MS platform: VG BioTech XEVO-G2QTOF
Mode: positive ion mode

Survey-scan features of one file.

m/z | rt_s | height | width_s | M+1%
451.247 | 399 | 1.6e2 | 2 | -
157.102 | 403 | 6.3e1 | 7 | -
423.291 | 404 | 7.9e2 | 4 | -
169.085 | 404 | 4.9e2 | 4 | -
449.231 | 407 | 7.1e2 | 4 | -
956.529 | 413 | 6.5e2 | 4 | -
902.493 | 413 | 2.6e2 | 4 | -
211.117 | 413 | 1.7e2 | 5 | -
240.149 | 413 | 1.1e2 | 4 | -
223.109 | 413 | 1.1e2 | 5 | -
249.124 | 413 | 8.1e1 | 3 | -
215.147 | 413 | 7.6e1 | 4 | -
973.531 | 414 | 2.5e4 | 4 | 72
469.259 | 414 | 2.1e4 | 5 | 31
283.169 | 414 | 1.2e4 | 5 | 25
169.085 | 414 | 8.9e3 | 5 | 12
433.238 | 414 | 7.9e3 | 6 | 32
265.159 | 414 | 5.8e3 | 5 | 24
451.249 | 414 | 4.2e3 | 5 | 33
301.180 | 414 | 3.6e3 | 5 | 16
415.227 | 414 | 2.2e3 | 5 | 43
937.513 | 414 | 2.1e3 | 4 | 76
397.216 | 414 | 6.7e2 | 4 | -
247.147 | 414 | 6.7e2 | 3 | -
263.143 | 414 | 6.4e2 | 5 | -
637.338 | 414 | 6.3e2 | 4 | -
125.096 | 414 | 3.3e2 | 3 | -
123.081 | 414 | 2.1e2 | 7 | -
655.360 | 414 | 1.9e2 | 6 | -
379.206 | 414 | 1.1e2 | 4 | -
305.154 | 414 | 1.0e2 | 4 | -
235.111 | 414 | 8.6e1 | 3 | -
262.137 | 414 | 5.0e1 | 5 | -
919.492 | 415 | 3.4e2 | 3 | -
369.216 | 415 | 8.5e1 | 4 | -
133.098 | 415 | 4.3e1 | 5 | -
373.205 | 416 | 9.1e1 | 5 | -
201.124 | 416 | 2.2e1 | 5 | -
267.173 | 420 | 7.2e1 | 6 | -
173.093 | 433 | 4.1e1 | 6 | -
397.216 | 434 | 2.5e2 | 5 | -
276.153 | 434 | 1.2e2 | 5 | -
433.236 | 435 | 1.7e3 | 4 | 32
263.140 | 435 | 1.9e2 | 5 | -
264.154 | 435 | 1.6e2 | 6 | -
125.095 | 435 | 7.4e1 | 5 | -
183.111 | 435 | 6.1e1 | 6 | -
261.123 | 435 | 4.9e1 | 4 | -
181.095 | 435 | 3.8e1 | 7 | -
149.095 | 436 | 6.2e1 | 5 | -
306.157 | 437 | 5.2e1 | 5 | -
182.105 | 437 | 3.8e1 | 4 | -
223.110 | 443 | 8.9e1 | 4 | -
171.080 | 443 | 1.5e2 | 5 | -
435.252 | 444 | 1.2e3 | 5 | -
265.158 | 444 | 2.3e2 | 6 | -
417.237 | 445 | 7.4e1 | 4 | -
207.114 | 445 | 5.8e1 | 3 | -
247.147 | 445 | 4.3e1 | 6 | -
171.086 | 445 | 1.2e2 | 4 | -
171.075 | 453 | 6.2e1 | 5 | -
498.273 | 454 | 8.8e1 | 2 | -
496.266 | 454 | 8.6e1 | 1 | -
479.257 | 455 | 9.3e1 | 2 | -
171.083 | 455 | 3.9e1 | 2 | -
479.247 | 455 | 1.5e2 | 2 | -
497.268 | 455 | 4.7e2 | 3 | 25
171.075 | 456 | 6.2e1 | 5 | -
478.265 | 456 | 4.5e1 | 3 | -
95.051 | 456 | 5.1e1 | 4 | -
265.158 | 458 | 1.1e2 | 4 | -
497.247 | 459 | 4.4e1 | 2 | -
452.242 | 468 | 8.3e1 | 3 | -
318.295 | 472 | 1.8e2 | 1 | -
453.256 | 478 | 1.8e2 | 3 | -
169.083 | 478 | 2.6e2 | 4 | -
285.181 | 478 | 1.9e2 | 3 | -
265.150 | 489 | 4.3e1 | 2 | -
325.231 | 493 | 2.4e2 | 4 | -
261.226 | 503 | 1.9e2 | 3 | -
354.271 | 503 | 1.5e2 | 2 | -
95.085 | 503 | 9.6e1 | 2 | -
520.327 | 511 | 2.3e2 | 2 | -
500.310 | 511 | 1.7e2 | 2 | -
86.095 | 512 | 1.3e2 | 2 | -
500.328 | 512 | 8.5e1 | 3 | -
184.073 | 512 | 4.6e3 | 4 | 9
518.325 | 512 | 2.5e3 | 4 | 37
185.068 | 512 | 1.8e2 | 2 | -
124.999 | 512 | 1.6e2 | 5 | -
104.104 | 512 | 2.2e1 | 1 | -
124.996 | 514 | 1.2e2 | 2 | -
104.108 | 514 | 4.2e1 | 2 | -
337.272 | 545 | 1.1e3 | 2 | 24
184.073 | 548 | 7.1e3 | 4 | 6
502.336 | 548 | 1.7e2 | 5 | -
502.310 | 548 | 4.3e1 | 3 | -
520.340 | 549 | 4.5e3 | 4 | 30
503.327 | 549 | 6.5e1 | 4 | -
124.998 | 549 | 1.8e2 | 5 | -
86.094 | 550 | 1.6e2 | 4 | -
186.076 | 550 | 4.2e1 | 4 | -
184.075 | 559 | 2.8e2 | 2 | -
521.343 | 560 | 1.4e2 | 2 | -
184.073 | 593 | 5.0e2 | 2 | -
522.350 | 594 | 2.2e2 | 1 | -
608.258 | 649 | 8.5e2 | 2 | -
607.256 | 649 | 2.1e3 | 4 | -
606.236 | 649 | 3.0e2 | 3 | -
606.260 | 649 | 2.0e2 | 3 | -
609.258 | 649 | 1.6e2 | 1 | -
519.242 | 649 | 1.2e2 | 1 | -
579.268 | 650 | 4.0e1 | 2 | -
609.272 | 650 | 1.5e2 | 2 | -
547.258 | 650 | 7.8e1 | 2 | -
579.244 | 653 | 5.5e1 | 2 | -
609.277 | 653 | 1.1e2 | 2 | -
609.265 | 653 | 1.6e2 | 2 | -
608.253 | 654 | 4.9e2 | 2 | -
547.224 | 654 | 2.0e2 | 2 | -
608.275 | 654 | 3.4e2 | 4 | -
489.193 | 660 | 4.3e1 | 2 | -
637.267 | 661 | 3.2e3 | 3 | -
559.234 | 661 | 1.7e3 | 2 | 52
619.254 | 661 | 1.4e3 | 2 | -
639.270 | 661 | 2.7e2 | 5 | -
559.224 | 661 | 6.1e2 | 5 | -
636.261 | 661 | 2.8e2 | 3 | -
588.229 | 661 | 1.1e2 | 2 | -
476.206 | 666 | 1.1e2 | 3 | -
533.255 | 666 | 1.1e3 | 4 | -
459.214 | 666 | 1.2e2 | 4 | -
609.271 | 669 | 6.2e3 | 5 | -
593.274 | 672 | 1.3e4 | 3 | -
533.248 | 672 | 1.2e3 | 5 | -
534.269 | 672 | 3.4e2 | 6 | -
460.225 | 672 | 2.8e2 | 5 | -
549.252 | 673 | 5.1e2 | 6 | -
623.286 | 673 | 9.5e3 | 6 | 43
591.260 | 673 | 1.8e3 | 2 | 50
531.239 | 673 | 1.3e3 | 3 | 44
515.250 | 673 | 3.9e2 | 5 | -
622.280 | 673 | 3.7e2 | 6 | -
485.230 | 673 | 3.3e2 | 2 | -
592.288 | 673 | 7.8e1 | 3 | -
593.276 | 676 | 1.3e3 | 5 | -
591.260 | 680 | 1.1e2 | 4 | -
610.314 | 683 | 3.7e2 | 5 | -
459.219 | 683 | 3.4e2 | 5 | -
575.260 | 683 | 2.0e2 | 3 | -
607.291 | 684 | 4.7e4 | 5 | 43
547.270 | 684 | 6.4e3 | 5 | 44
461.230 | 684 | 1.4e3 | 5 | -
606.259 | 684 | 3.6e2 | 6 | -
446.205 | 684 | 1.4e2 | 5 | -
491.206 | 684 | 1.2e2 | 4 | -
492.250 | 684 | 1.0e2 | 5 | -
505.254 | 684 | 9.9e1 | 5 | -
519.275 | 684 | 9.6e1 | 2 | -
608.352 | 684 | 9.5e1 | 5 | -
449.247 | 684 | 5.4e1 | 5 | -
459.230 | 685 | 2.6e2 | 6 | -
447.219 | 685 | 2.4e2 | 5 | -
474.233 | 685 | 1.4e2 | 4 | -
520.245 | 685 | 8.1e1 | 7 | -
506.267 | 685 | 7.9e1 | 8 | -
462.199 | 687 | 7.7e1 | 5 | -
474.248 | 687 | 7.6e1 | 6 | -
610.277 | 688 | 5.7e1 | 7 | -
787.453 | 697 | 1.6e2 | 2 | -
147.930 | 728 | 1.5e2 | 8 | -
149.931 | 729 | 1.3e2 | 9 | -
147.934 | 737 | 1.1e2 | 3 | -
147.930 | 746 | 1.4e2 | 3 | -
124.112 | 749 | 9.9e1 | 5 | -
224.163 | 759 | 1.6e2 | 7 | -
97.969 | 789 | 4.3e1 | 9 | -
97.969 | 814 | 4.4e1 | 6 | -
97.970 | 853 | 3.0e1 | 2 | -
97.970 | 868 | 3.4e1 | 6 | -
